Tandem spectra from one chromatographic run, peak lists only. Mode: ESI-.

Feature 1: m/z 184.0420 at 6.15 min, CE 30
{"peak_list": {"76.969": 4,"94.980": 3,"166.032": 10,"184.042": 100}}

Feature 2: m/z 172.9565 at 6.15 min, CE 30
{"peak_list": {"76.968": 2,"154.915": 1,"154.946": 100,"172.956": 20}}

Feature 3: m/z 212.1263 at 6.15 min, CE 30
{"peak_list": {"92.049": 34,"136.042": 24,"141.000": 33,"146.096": 50,"148.112": 100,"156.011": 23}}

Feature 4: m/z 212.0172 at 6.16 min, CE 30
{"peak_list": {"92.049": 32,"134.027": 6,"136.042": 26,"141.000": 32,"146.096": 49,"148.112": 100,"156.011": 23}}

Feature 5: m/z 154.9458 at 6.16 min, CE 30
{"peak_list": {"70.084": 1,"72.991": 6,"73.014": 1,"125.888": 1,"154.946": 100}}

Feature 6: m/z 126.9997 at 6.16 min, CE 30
{"peak_list": {"82.397": 100}}

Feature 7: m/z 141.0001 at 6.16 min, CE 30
{"peak_list": {"95.853": 91,"98.154": 91,"102.034": 99,"117.596": 100}}

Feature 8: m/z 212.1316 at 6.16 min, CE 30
{"peak_list": {"92.049": 33,"134.026": 6,"136.042": 25,"141.000": 32,"146.096": 50,"148.112": 100,"156.011": 27}}

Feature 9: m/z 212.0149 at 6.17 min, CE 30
{"peak_list": {"92.049": 31,"134.027": 7,"136.042": 23,"141.000": 36,"146.096": 48,"148.112": 100,"156.011": 22}}

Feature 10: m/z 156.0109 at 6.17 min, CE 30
{"peak_list": {"78.972": 2,"79.979": 2,"89.875": 1,"92.049": 46,"140.184": 1,"156.011": 100}}

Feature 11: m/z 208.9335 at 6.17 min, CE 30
{"peak_list": {"76.969": 17,"77.952": 14,"110.130": 14,"127.000": 100,"172.958": 33,"193.822": 14,"203.009": 16}}

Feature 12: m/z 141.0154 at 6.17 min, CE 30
{"peak_list": {"74.453": 94,"74.823": 82,"99.552": 87,"116.013": 100}}

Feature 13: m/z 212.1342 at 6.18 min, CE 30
{"peak_list": {"92.049": 35,"134.026": 7,"136.042": 26,"141.000": 35,"146.096": 53,"148.112": 100,"156.011": 23}}

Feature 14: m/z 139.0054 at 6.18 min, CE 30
{"peak_list": {"96.958": 100,"136.529": 4,"139.006": 37}}

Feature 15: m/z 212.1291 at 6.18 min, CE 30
{"peak_list": {"92.049": 33,"134.027": 6,"136.042": 24,"141.000": 34,"146.096": 52,"148.112": 100,"156.011": 20}}

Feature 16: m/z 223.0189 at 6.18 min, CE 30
{"peak_list": {"79.233": 4,"82.507": 4,"83.400": 4,"88.482": 4,"112.281": 5,"129.204": 5,"141.015": 100,"203.013": 5}}

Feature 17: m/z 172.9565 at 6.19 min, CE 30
{"peak_list": {"76.968": 2,"154.946": 100,"172.956": 21}}

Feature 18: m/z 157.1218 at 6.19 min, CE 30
{"peak_list": {"75.007": 14,"89.023": 3,"93.052": 6,"98.938": 10,"113.096": 3,"113.925": 58,"157.122": 100}}

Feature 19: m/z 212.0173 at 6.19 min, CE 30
{"peak_list": {"92.049": 30,"134.027": 6,"136.042": 20,"141.000": 32,"146.096": 48,"148.112": 100,"156.011": 21}}

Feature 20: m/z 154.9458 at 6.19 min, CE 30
{"peak_list": {"72.991": 5,"154.946": 100}}

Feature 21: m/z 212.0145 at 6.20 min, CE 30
{"peak_list": {"92.049": 30,"136.042": 23,"141.000": 33,"146.096": 47,"148.112": 100,"156.011": 21}}

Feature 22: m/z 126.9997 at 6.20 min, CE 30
{"peak_list": {"96.058": 100}}

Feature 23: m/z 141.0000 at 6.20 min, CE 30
{"peak_list": {"134.518": 100,"138.970": 88}}

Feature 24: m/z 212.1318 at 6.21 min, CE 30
{"peak_list": {"92.049": 34,"134.027": 5,"136.042": 26,"141.000": 34,"146.096": 51,"148.112": 100,"156.011": 21}}

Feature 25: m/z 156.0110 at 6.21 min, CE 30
{"peak_list": {"78.972": 2,"79.980": 2,"82.984": 1,"92.049": 43,"156.011": 100}}

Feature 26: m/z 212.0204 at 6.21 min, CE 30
{"peak_list": {"92.049": 29,"134.026": 6,"136.042": 22,"141.000": 31,"146.096": 47,"148.112": 100,"156.011": 20}}

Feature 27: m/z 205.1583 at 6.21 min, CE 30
{"peak_list": {"151.860": 2,"168.780": 2,"203.018": 3,"205.159": 100}}

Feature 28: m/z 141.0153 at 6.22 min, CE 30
{"peak_list": {"105.300": 82,"125.007": 100}}

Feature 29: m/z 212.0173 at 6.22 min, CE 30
{"peak_list": {"92.049": 35,"134.027": 5,"136.042": 26,"141.000": 34,"146.096": 51,"148.112": 100,"156.011": 23}}

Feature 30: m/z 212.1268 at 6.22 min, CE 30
{"peak_list": {"92.049": 34,"134.027": 5,"136.042": 21,"141.000": 32,"146.096": 48,"148.112": 100,"156.011": 25}}

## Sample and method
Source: Homo sapiens
Instrument: Thermo Q Exactive Plus Orbitrap
Time: time point 19
Material: jejunum lumen supernatant
Method: CSH, negative mode
Sample: factor: Time point 19
Study: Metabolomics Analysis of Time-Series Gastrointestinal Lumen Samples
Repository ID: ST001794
